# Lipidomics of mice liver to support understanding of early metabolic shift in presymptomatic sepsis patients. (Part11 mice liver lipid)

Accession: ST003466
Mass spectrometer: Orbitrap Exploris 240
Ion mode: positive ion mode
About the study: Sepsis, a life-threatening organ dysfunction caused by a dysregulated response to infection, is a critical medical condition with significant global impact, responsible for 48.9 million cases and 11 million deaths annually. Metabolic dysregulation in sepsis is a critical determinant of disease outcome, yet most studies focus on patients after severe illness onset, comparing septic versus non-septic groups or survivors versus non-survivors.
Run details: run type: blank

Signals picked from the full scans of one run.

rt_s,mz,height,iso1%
1164,991.735,6.8e4,-
1164,446.888,4.8e4,-
1164,1021.701,4.6e4,-
1164,909.556,4.6e4,-
1164,775.566,8.3e4,-
1164,914.679,8.1e4,-
1164,780.573,8.0e4,-
1164,821.603,7.0e4,-
1164,565.855,6.2e4,-
1164,719.291,6.0e4,-
1164,583.879,5.8e4,-
1164,702.015,5.8e4,-
1164,794.247,4.9e4,-
1164,788.682,4.8e4,-
1165,759.231,1.2e5,-
1165,726.533,7.2e4,-
1166,705.520,8.1e4,-
1166,876.642,6.9e4,-
1166,934.029,6.6e4,-
1166,607.960,6.5e4,-
1166,492.405,6.3e4,-
1166,933.693,8.6e4,-
1166,310.009,5.7e4,-
1166,233.913,5.1e4,-
1166,854.624,4.7e4,-
1167,1020.698,9.4e4,-
1167,801.589,6.9e4,-
1167,734.529,6.6e4,-
1167,659.480,6.0e4,-
1167,469.296,6.0e4,-
1167,815.594,6.0e4,-
1167,875.986,5.9e4,-
1167,285.154,5.8e4,-
1167,953.376,5.6e4,-
1168,762.562,1.0e5,-
1168,797.929,1.0e5,-
1168,834.615,7.4e4,-
1168,614.410,6.3e4,-
1168,894.662,5.9e4,-
1168,565.567,5.8e4,-
1168,718.530,5.7e4,-
1168,571.430,5.2e4,-
1168,772.066,1.2e5,-
1168,769.565,7.1e4,-
1168,670.242,5.2e4,-
1168,389.974,5.0e4,-
1169,830.610,6.5e4,-
1169,643.819,6.4e4,-
1169,363.310,5.7e4,-
1169,601.375,4.6e4,-
1169,663.166,8.1e4,-
1169,798.926,7.1e4,-
1170,782.238,6.1e4,-
1170,848.626,5.6e4,-
1170,578.939,5.3e4,-
1170,464.431,5.0e4,-
1170,732.446,4.8e4,-
1171,724.043,1.5e5,-
1171,751.557,1.1e5,-
1171,573.359,6.0e4,-
1171,624.471,5.2e4,-
1171,972.720,5.0e4,-
1171,758.222,1.1e5,-
1171,770.564,8.4e4,-
1171,439.382,8.2e4,-
1171,385.179,5.7e4,-
1171,746.045,4.7e4,-
1172,972.389,7.9e4,-
1172,477.302,7.3e4,-
1173,869.649,1.3e5,-
1173,755.554,1.1e5,-
1173,784.575,9.1e4,-
1173,789.078,7.5e4,-
1173,855.971,6.4e4,-
1173,491.309,4.7e4,-
1173,653.408,4.6e4,-
1173,759.567,1.6e5,-
1173,700.520,5.5e4,-
1174,926.687,1.2e5,-
1174,769.897,7.1e4,-
1174,847.617,6.2e4,-
1174,775.066,6.2e4,-
1174,712.523,6.0e4,-
1174,864.634,4.9e4,-
1174,1008.731,4.9e4,-
1174,1034.822,4.5e4,-
1175,818.595,1.1e5,-
1175,1014.252,1.1e5,-
1175,792.573,7.8e4,-
1175,1043.771,6.2e4,-
1175,485.388,5.3e4,-
1175,733.801,5.2e4,-
1175,1100.814,5.2e4,-
1175,480.426,4.5e4,-
1175,898.668,8.0e4,-
1175,953.042,7.0e4,-
1175,796.086,6.3e4,-
1175,846.621,5.3e4,-
1175,934.028,5.2e4,-
1176,832.608,9.0e4,-
1176,726.533,8.2e4,-
1176,718.530,7.6e4,-
1176,787.076,7.3e4,-
1176,615.454,6.6e4,-
1176,352.246,5.3e4,-
1176,876.531,5.3e4,-
1176,469.296,5.2e4,-
1176,1021.701,5.2e4,-
1177,792.087,5.7e4,-
1177,767.064,5.0e4,-
1177,693.509,4.7e4,-
1177,527.435,1.1e5,-
1177,772.568,8.6e4,-
1177,834.617,8.4e4,-
1177,793.914,6.6e4,-
1177,521.830,6.3e4,-
1177,979.765,5.3e4,-
1177,614.448,5.1e4,-
1178,628.195,6.9e4,-
1178,953.582,6.1e4,-
1178,673.494,5.9e4,-
1178,475.415,5.2e4,-
1178,300.202,5.0e4,-
1178,406.389,4.8e4,-
1179,663.165,8.0e4,-
1179,820.602,5.5e4,-
1179,981.597,5.0e4,-
1179,965.715,6.7e4,-
1179,767.563,6.1e4,-
1179,553.459,5.8e4,-
1179,1101.815,5.1e4,-
1179,297.204,4.8e4,-
1179,651.866,4.6e4,-
1180,609.381,7.4e4,-
1180,333.300,6.6e4,-
1180,603.452,5.0e4,-
1180,1072.795,4.9e4,-
1181,782.581,8.7e4,-
1181,674.504,7.9e4,-
1181,717.522,7.6e4,-
1181,665.460,5.6e4,-
1181,707.020,5.5e4,-
1181,670.242,5.2e4,-
1181,875.318,5.2e4,-
1181,301.148,5.1e4,-
1181,535.335,4.9e4,-
1181,803.590,1.1e5,49
1182,815.595,8.0e4,-
1182,682.514,7.6e4,-
1182,578.939,5.7e4,-
1182,494.442,5.5e4,-
1182,1063.785,4.9e4,-
1183,875.652,1.2e5,-
1183,760.550,9.3e4,-
1183,741.546,7.6e4,-
1183,565.855,6.4e4,-
1183,792.573,6.2e4,-
1183,614.409,5.1e4,-
1183,848.628,5.1e4,-
1183,262.050,4.7e4,-
1183,720.539,1.4e5,-
1183,761.466,7.9e4,-
1183,821.603,6.9e4,-
1183,305.303,6.5e4,-
1183,755.222,6.2e4,-
1183,1030.762,6.1e4,-
1183,259.916,4.9e4,-
1184,835.617,8.8e4,-
1184,661.495,7.5e4,-
1184,972.721,7.1e4,-
1184,837.622,6.3e4,-
1184,516.374,6.2e4,-
1184,824.603,5.8e4,-
1184,614.818,5.4e4,-
1184,587.868,4.7e4,-
1184,298.347,4.6e4,-
1185,1006.720,1.3e5,-
1185,796.582,9.7e4,-
1185,775.565,9.2e4,74
1185,631.393,5.5e4,-
1185,520.396,4.6e4,-
1185,757.556,9.0e4,84
1185,311.929,6.5e4,-
1185,541.450,6.2e4,-
1185,362.369,5.4e4,-
1185,983.714,5.3e4,-
1185,353.266,4.9e4,-
1186,769.897,5.8e4,-
1186,477.302,5.3e4,-
1186,876.641,4.9e4,-
1187,735.538,7.3e4,-
1187,1024.620,6.5e4,-
1187,909.555,5.1e4,-
1187,576.535,5.6e4,-
1187,821.111,5.0e4,-
1188,767.561,1.0e5,-
1188,759.673,8.0e4,-
1188,436.400,6.0e4,-
1188,1072.795,5.9e4,-
1188,385.179,5.2e4,-
1188,309.227,4.8e4,-
1189,836.622,1.1e5,-
1189,894.662,9.5e4,110
1189,510.400,7.2e4,-
1189,521.830,6.4e4,-
1189,666.501,5.8e4,-
1189,534.283,5.7e4,-
1189,806.593,5.5e4,-
1189,732.447,5.5e4,-
1189,745.049,4.9e4,-
1189,310.009,6.4e4,-
1189,573.441,5.7e4,-
1189,499.816,5.1e4,-
1189,964.781,5.0e4,-
1189,515.399,4.9e4,-
1189,259.916,4.6e4,-
1190,779.578,9.5e4,-
1190,818.275,7.2e4,-
1190,549.918,5.8e4,-
1190,905.658,5.5e4,-
1190,554.427,5.0e4,-
1190,1034.822,4.9e4,-
1190,825.603,1.0e5,-
1190,686.505,8.4e4,-
1190,363.311,4.8e4,-
1190,653.407,4.7e4,-
1190,208.891,4.6e4,-
1191,795.583,7.9e4,-
1191,734.045,5.2e4,-
1192,753.561,1.2e5,-
1192,792.576,6.7e4,-
1192,439.382,6.3e4,-
1192,672.491,8.8e4,-
1192,710.521,7.1e4,-
1192,731.038,6.3e4,-
1192,695.520,5.6e4,-
1192,520.395,5.1e4,-
1192,706.521,4.7e4,-
1193,749.549,1.0e5,-
1193,794.581,6.3e4,-
1193,798.927,6.2e4,-
1193,824.602,5.5e4,-
1193,551.345,5.4e4,-
1193,699.798,4.8e4,-
1193,297.204,4.7e4,-
1194,740.884,8.6e4,-
1194,953.375,7.4e4,-
1194,797.929,7.3e4,-
1194,609.381,7.2e4,78
1194,875.318,7.0e4,-
1194,741.545,6.7e4,-
1194,847.618,5.5e4,-
1194,723.582,5.5e4,-
1194,389.973,4.6e4,-
1194,1130.335,7.9e4,-
1194,876.640,7.4e4,-
1194,983.717,5.9e4,-
1194,813.593,5.1e4,-
1195,762.560,8.5e4,78
1195,820.604,7.4e4,61
1195,628.464,7.4e4,-
1195,719.536,7.1e4,-
1195,717.440,6.9e4,-
1195,321.263,6.9e4,-
1195,771.567,6.7e4,-
1195,890.651,6.4e4,-
1195,480.841,4.7e4,-
1195,529.414,4.6e4,-
1196,934.028,6.4e4,-
1196,672.526,5.6e4,-
1196,651.866,5.5e4,-
1196,725.869,4.6e4,-
1196,738.043,7.9e4,-
1196,766.564,7.8e4,-
1196,956.708,7.6e4,-
1196,491.309,6.8e4,-
1196,1043.771,5.4e4,-
1196,385.179,5.2e4,-
1196,389.337,4.7e4,-
1197,788.578,1.0e5,-
1197,718.530,9.3e4,-
1197,914.678,8.6e4,-
1197,801.587,7.8e4,-
1197,584.438,7.4e4,-
1197,322.210,5.1e4,-
1197,794.083,5.0e4,-
1198,663.166,6.9e4,-
1198,699.515,6.7e4,-
1198,614.818,5.8e4,-
1198,810.604,1.6e5,-
1198,781.907,5.2e4,-
1198,406.389,5.0e4,-
1199,762.561,1.0e5,-
1199,494.442,6.5e4,-
1199,631.393,6.3e4,-
1199,1101.815,5.1e4,-
1199,770.229,5.1e4,166
1199,789.246,4.6e4,-
1200,656.494,8.4e4,-
1200,765.061,7.7e4,-
1200,767.563,7.7e4,-
1200,541.451,6.4e4,-
1200,972.720,6.2e4,-
1200,775.066,6.0e4,-
1200,566.097,5.2e4,-
1200,484.349,5.2e4,-
1200,914.013,5.0e4,-
1200,701.860,1.1e5,-
1200,685.205,6.5e4,-
1200,513.322,5.4e4,-
1200,352.246,5.2e4,-
1200,595.371,5.0e4,-
1200,480.426,4.7e4,-
1200,920.557,4.6e4,-
1200,353.267,4.6e4,-
1201,746.559,7.6e4,-
1201,876.531,7.3e4,-
1201,469.296,5.3e4,-
1201,464.431,5.1e4,-
1201,363.311,4.5e4,-
1202,875.986,8.6e4,-
1202,993.742,8.4e4,-
1202,734.530,8.0e4,-
1202,777.575,7.2e4,-
1202,798.924,6.8e4,-
1202,815.596,6.4e4,-
1202,514.875,5.3e4,-
1202,604.456,1.0e5,-
1202,1042.771,7.9e4,-
1202,818.274,7.2e4,-
1202,554.176,5.4e4,-
1203,772.567,1.2e5,-
1203,775.566,8.0e4,-
1203,499.816,6.5e4,-
1203,728.537,6.1e4,-
1203,793.579,5.6e4,-
1203,297.204,5.5e4,-
1203,850.625,5.0e4,-
1204,372.244,1.5e5,-
1204,585.109,6.9e4,-
1204,342.191,6.2e4,-
1204,220.003,5.6e4,-
1204,1159.356,5.0e4,-
1204,381.298,4.8e4,-
1204,643.818,4.7e4,-
1204,608.385,7.0e4,-
1204,535.335,5.9e4,-
1204,298.347,4.8e4,-
1205,743.545,1.1e5,-
1205,1021.702,5.8e4,-
1205,477.301,5.4e4,-
1206,857.630,5.6e4,-
1206,964.782,5.6e4,-
1206,732.447,4.8e4,-
1207,978.761,9.3e4,-
1207,991.733,6.7e4,-
1207,521.830,6.6e4,-
1207,875.318,5.6e4,-
1207,578.939,5.0e4,-
1208,823.603,7.7e4,-
1208,847.617,6.6e4,-
1208,701.411,5.7e4,-
1208,385.179,4.8e4,-
1208,906.666,4.7e4,-
1208,675.507,9.0e4,-
1208,387.214,8.6e4,-
1208,682.514,7.9e4,-
1208,792.088,6.6e4,-
1208,909.556,6.3e4,-
1208,554.427,6.2e4,-
1208,543.842,6.1e4,-
1208,558.857,5.8e4,-
1208,717.522,5.5e4,-
1208,624.472,5.4e4,-
1208,820.601,4.7e4,-
1208,480.841,4.6e4,-
1209,762.560,1.0e5,-
1209,840.625,8.9e4,-
1209,895.668,6.1e4,-
1209,818.275,6.1e4,-
1209,740.882,6.1e4,-
1209,560.871,6.0e4,-
1209,741.044,5.0e4,-
1210,757.556,8.9e4,-
1210,777.235,6.3e4,-
1210,794.582,6.0e4,-
1210,484.348,5.2e4,-
1210,953.582,5.1e4,-
1210,767.562,9.4e4,-
1210,818.593,9.0e4,-
1210,656.494,7.0e4,-
1210,731.037,6.3e4,-
1210,981.599,5.4e4,-
1210,500.380,5.0e4,-
1211,835.618,9.3e4,-
1211,607.960,7.3e4,-
1211,1100.812,6.3e4,-
1211,414.868,6.3e4,-
1211,1024.620,5.9e4,-
1211,709.023,5.7e4,-
